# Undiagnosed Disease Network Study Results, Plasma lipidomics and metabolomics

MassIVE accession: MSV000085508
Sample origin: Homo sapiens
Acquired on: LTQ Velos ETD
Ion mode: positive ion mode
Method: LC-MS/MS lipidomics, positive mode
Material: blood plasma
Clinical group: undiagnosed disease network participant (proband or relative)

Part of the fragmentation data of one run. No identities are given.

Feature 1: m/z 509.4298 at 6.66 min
123.111 1
154.070 17
356.288 53
357.324 1
385.355 1
466.265 1
478.380 15
491.387 3
509.428 100

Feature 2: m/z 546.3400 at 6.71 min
104.107 39
105.110 13
167.979 5
184.073 100
185.077 36
185.990 2
186.077 24
485.203 6
503.214 3
528.334 9
546.345 20

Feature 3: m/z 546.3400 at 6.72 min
184.025 31
185.019 13
186.121 6
485.179 5
526.335 4
527.369 41
528.316 100
529.328 32

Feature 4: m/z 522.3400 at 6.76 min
183.980 38
184.996 14
185.984 9
458.405 3
467.331 2
485.338 3
486.386 3
502.274 4
503.349 39
504.253 100

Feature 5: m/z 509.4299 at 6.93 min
123.044 3
146.874 4
154.057 28
184.014 3
356.260 100
357.215 3
385.216 12
478.307 28
491.296 7

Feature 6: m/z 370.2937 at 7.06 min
81.082 10
95.048 4
98.060 7
123.037 83
132.043 6
154.128 34
199.158 21
217.095 8
227.100 5
244.251 2
310.283 4
314.219 2
324.189 2
328.162 2
329.163 3
339.215 8
352.417 7
353.291 8
370.289 100

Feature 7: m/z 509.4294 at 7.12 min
122.979 3
146.841 3
154.045 29
183.992 6
356.181 100
363.247 2
385.315 5
449.214 3
478.295 33
490.267 7
491.269 34

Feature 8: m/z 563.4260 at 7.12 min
247.167 11
339.250 100
563.427 32

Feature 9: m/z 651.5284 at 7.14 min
163.112 17
184.073 3
219.174 100
377.090 3
539.195 7
593.338 2
595.257 34

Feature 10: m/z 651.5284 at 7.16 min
203.125 5
219.085 47
593.359 5
595.133 100
619.411 4
633.387 5

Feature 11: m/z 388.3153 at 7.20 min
84.098 4
105.041 2
107.047 5
111.045 3
132.093 3
134.174 4
143.042 2
162.998 5
169.113 3
176.230 2
177.105 2
197.108 2
203.208 3
216.075 4
232.152 2
238.091 5
263.213 6
267.896 5
276.272 4
277.206 6
296.366 3
331.323 5
332.228 19
343.197 4
347.328 10
360.100 4
370.282 26
371.359 100

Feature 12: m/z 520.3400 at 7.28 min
184.013 43
264.210 3
460.173 3
461.246 12
502.294 100
503.269 5

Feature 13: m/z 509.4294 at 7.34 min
123.125 3
154.058 31
184.077 3
356.283 100
357.217 3
451.302 3
478.358 30
479.362 2
491.310 14

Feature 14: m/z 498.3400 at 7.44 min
104.107 39
105.110 11
184.073 100
185.077 37
186.077 23
314.276 2
315.280 2
479.333 4
480.335 6
498.345 14

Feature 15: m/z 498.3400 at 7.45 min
104.025 10
105.048 4
184.017 39
185.031 13
186.037 3
478.406 3
479.314 100
480.292 37

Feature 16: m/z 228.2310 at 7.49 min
71.089 5
74.104 19
88.126 100
100.124 15
102.140 78
106.919 6
108.100 13
109.041 5
116.022 29
125.018 26
130.099 8
139.051 6
144.040 14
158.111 9
172.152 10
175.022 6
191.190 4
193.197 18
210.268 7
211.054 8

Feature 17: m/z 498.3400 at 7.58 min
104.107 44
105.110 16
184.073 100
185.076 43
186.077 34
315.280 2
480.334 11
498.343 33

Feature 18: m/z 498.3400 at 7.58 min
104.054 11
105.058 5
184.070 35
185.019 15
186.042 9
478.374 5
479.367 47
480.344 100

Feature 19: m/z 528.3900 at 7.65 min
95.978 4
104.107 42
132.997 4
172.186 4
176.840 4
184.073 100
333.003 4
435.008 4
503.939 4
510.378 10

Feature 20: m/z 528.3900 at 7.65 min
184.042 36
510.305 33
511.328 100

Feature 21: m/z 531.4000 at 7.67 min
104.107 42
105.110 14
184.073 100
185.076 37
186.077 28
513.393 13
531.403 34

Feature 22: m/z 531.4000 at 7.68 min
183.986 39
184.989 13
185.991 8
511.320 4
512.316 53
513.305 100

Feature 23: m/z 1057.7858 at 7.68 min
104.107 53
125.000 2
184.073 91
258.109 3
346.332 2
511.388 18
529.399 100

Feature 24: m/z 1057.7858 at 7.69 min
511.380 16
528.572 5
529.378 100
530.334 3
543.414 7
632.483 30

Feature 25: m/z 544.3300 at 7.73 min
104.107 43
146.982 4
339.289 2
485.263 100
544.336 20

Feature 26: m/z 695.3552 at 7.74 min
184.097 36
258.796 7
299.216 16
324.134 6
340.320 11
353.249 5
412.285 10
412.952 16
517.189 10
529.323 8
539.507 9
551.420 11
552.406 6
555.800 11
581.364 19
587.274 8
592.043 10
605.543 8
608.148 6
635.471 16
637.389 100
639.163 14
660.609 5
661.397 5
663.297 6
677.194 39
677.827 18
678.775 11

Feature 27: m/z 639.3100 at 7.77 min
337.023 3
338.027 2
393.085 4
394.089 6
395.091 7
471.122 2
525.178 2
526.182 12
527.185 27
582.245 22
583.248 100
639.311 17

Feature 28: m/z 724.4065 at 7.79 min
108.099 4
171.017 4
179.131 4
184.073 10
238.862 4
321.073 4
393.078 5
417.444 4
485.482 4
525.173 15
581.241 100
631.687 4
637.303 38
658.502 5

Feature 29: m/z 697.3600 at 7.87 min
245.078 2
325.196 2
333.133 3
417.205 3
485.077 2
637.224 100
638.287 25
639.410 14
641.392 4
659.246 5
660.293 2
679.261 4
697.359 60

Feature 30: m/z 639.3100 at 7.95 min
337.023 3
338.026 3
339.028 2
359.216 3
393.086 5
394.089 8
395.091 7
471.125 3
526.182 14
527.185 30
582.245 21
583.248 100
639.311 16
